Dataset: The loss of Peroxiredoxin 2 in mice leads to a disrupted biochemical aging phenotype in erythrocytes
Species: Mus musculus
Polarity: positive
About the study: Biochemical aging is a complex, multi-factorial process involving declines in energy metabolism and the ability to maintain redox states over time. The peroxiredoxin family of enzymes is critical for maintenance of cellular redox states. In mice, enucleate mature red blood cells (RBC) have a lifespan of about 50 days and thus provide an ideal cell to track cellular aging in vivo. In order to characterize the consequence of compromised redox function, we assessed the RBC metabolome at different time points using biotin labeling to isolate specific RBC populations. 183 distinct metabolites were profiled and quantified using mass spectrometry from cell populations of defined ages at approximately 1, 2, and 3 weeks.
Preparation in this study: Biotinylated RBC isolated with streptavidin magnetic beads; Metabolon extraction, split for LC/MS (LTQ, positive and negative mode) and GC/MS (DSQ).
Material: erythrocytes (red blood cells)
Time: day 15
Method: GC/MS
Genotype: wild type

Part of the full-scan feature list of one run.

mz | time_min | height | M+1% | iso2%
60.1 | 3.41 | 5.3e5 | - | -
54.1 | 3.41 | 3.9e5 | - | -
130.1 | 3.45 | 5.8e6 | 12 | 3
158.1 | 3.45 | 1.0e6 | - | -
59.1 | 3.45 | 6.3e5 | - | -
72.1 | 3.49 | 1.2e6 | - | -
174.1 | 3.49 | 2.6e7 | 17 | 8
130.0 | 3.49 | 2.4e6 | - | -
172.9 | 3.49 | 1.5e6 | - | -
99.1 | 3.49 | 1.4e6 | - | -
189.2 | 3.49 | 1.3e6 | 16 | 20
117.1 | 3.49 | 1.1e6 | 17 | 14
131.1 | 3.49 | 8.8e5 | - | -
85.1 | 3.49 | 7.6e5 | - | -
171.9 | 3.49 | 7.2e5 | - | -
58.1 | 3.49 | 7.1e5 | - | -
73.0 | 3.50 | 2.1e7 | 7 | -
100.0 | 3.50 | 2.1e7 | 11 | 4
59.1 | 3.50 | 7.1e6 | 8 | 3
86.1 | 3.50 | 3.7e6 | 10 | 5
172.4 | 3.50 | 1.3e6 | - | -
173.2 | 3.50 | 7.8e5 | - | -
116.0 | 3.50 | 7.6e5 | - | -
114.1 | 3.50 | 6.0e5 | - | -
98.4 | 3.50 | 5.6e5 | - | -
79.7 | 3.50 | 4.4e5 | - | -
115.1 | 3.50 | 3.7e5 | - | -
190.3 | 3.50 | 3.3e5 | - | -
56.1 | 3.52 | 1.6e7 | - | -
71.1 | 3.52 | 7.0e6 | - | -
113.1 | 3.52 | 5.0e6 | - | -
70.1 | 3.52 | 2.2e6 | - | -
54.1 | 3.52 | 7.5e5 | - | -
112.1 | 3.52 | 6.7e5 | - | -
163.0 | 3.53 | 2.2e6 | 18 | 15
171.1 | 3.54 | 3.2e6 | - | -
170.4 | 3.54 | 7.3e5 | - | -
78.1 | 3.54 | 3.4e5 | - | -
142.2 | 3.56 | 3.9e6 | - | -
142.9 | 3.56 | 3.5e6 | - | -
86.1 | 3.56 | 2.2e6 | - | -
114.1 | 3.56 | 1.5e6 | - | -
173.2 | 3.56 | 9.2e5 | 16 | -
156.1 | 3.56 | 8.5e5 | - | -
172.2 | 3.56 | 6.5e5 | - | -
141.0 | 3.56 | 4.6e5 | - | -
130.1 | 3.56 | 4.4e5 | - | -
54.1 | 3.56 | 4.1e5 | - | -
68.1 | 3.56 | 3.6e5 | - | -
129.2 | 3.56 | 3.3e5 | - | -
73.0 | 3.56 | 1.0e8 | 7 | 3
144.1 | 3.56 | 9.0e7 | 12 | 4
158.1 | 3.56 | 2.9e7 | 13 | 4
59.1 | 3.56 | 1.2e7 | 8 | 3
70.1 | 3.56 | 5.6e6 | - | -
100.1 | 3.56 | 5.5e6 | - | -
102.1 | 3.56 | 5.2e6 | 10 | 4
58.1 | 3.56 | 2.8e6 | - | -
98.1 | 3.56 | 2.4e6 | 15 | -
56.1 | 3.56 | 2.4e6 | - | -
57.1 | 3.56 | 2.4e6 | - | -
71.1 | 3.56 | 1.5e6 | - | -
84.1 | 3.56 | 1.5e6 | - | -
55.1 | 3.56 | 1.4e6 | - | -
101.1 | 3.56 | 1.2e6 | - | -
128.2 | 3.56 | 1.0e6 | - | -
64.6 | 3.56 | 9.4e5 | 10 | -
116.1 | 3.56 | 7.4e5 | - | -
69.1 | 3.56 | 6.6e5 | - | -
115.1 | 3.56 | 5.9e5 | - | -
85.2 | 3.56 | 5.6e5 | - | -
87.1 | 3.56 | 4.6e5 | - | -
157.0 | 3.57 | 1.1e6 | - | -
86.2 | 3.65 | 5.2e5 | - | -
72.1 | 3.66 | 5.7e6 | - | -
58.1 | 3.66 | 3.5e6 | - | -
71.2 | 3.66 | 5.5e5 | - | -
87.1 | 3.66 | 4.4e6 | 5 | -
74.1 | 3.66 | 9.8e5 | - | -
55.1 | 3.66 | 3.6e5 | - | -
130.1 | 3.67 | 4.7e6 | 17 | -
75.0 | 3.67 | 8.9e5 | - | -
59.1 | 3.67 | 6.9e5 | - | -
158.2 | 3.67 | 1.4e6 | 13 | 8
116.1 | 3.67 | 5.2e5 | - | -
129.2 | 3.68 | 4.0e5 | - | -
281.1 | 3.69 | 1.4e7 | 25 | 17
265.1 | 3.69 | 1.5e6 | 31 | 20
207.1 | 3.69 | 1.4e6 | 26 | 16
280.0 | 3.69 | 1.1e6 | - | -
191.1 | 3.69 | 1.0e6 | - | -
249.0 | 3.69 | 8.9e5 | - | -
193.1 | 3.69 | 7.0e5 | - | -
132.7 | 3.69 | 3.5e5 | - | -
250.1 | 3.69 | 3.5e5 | - | -
251.1 | 3.69 | 3.3e5 | - | -
278.6 | 3.69 | 3.1e5 | - | -
279.5 | 3.70 | 7.0e5 | - | -
221.1 | 3.71 | 1.8e7 | 21 | 13
73.0 | 3.71 | 1.7e7 | 8 | -
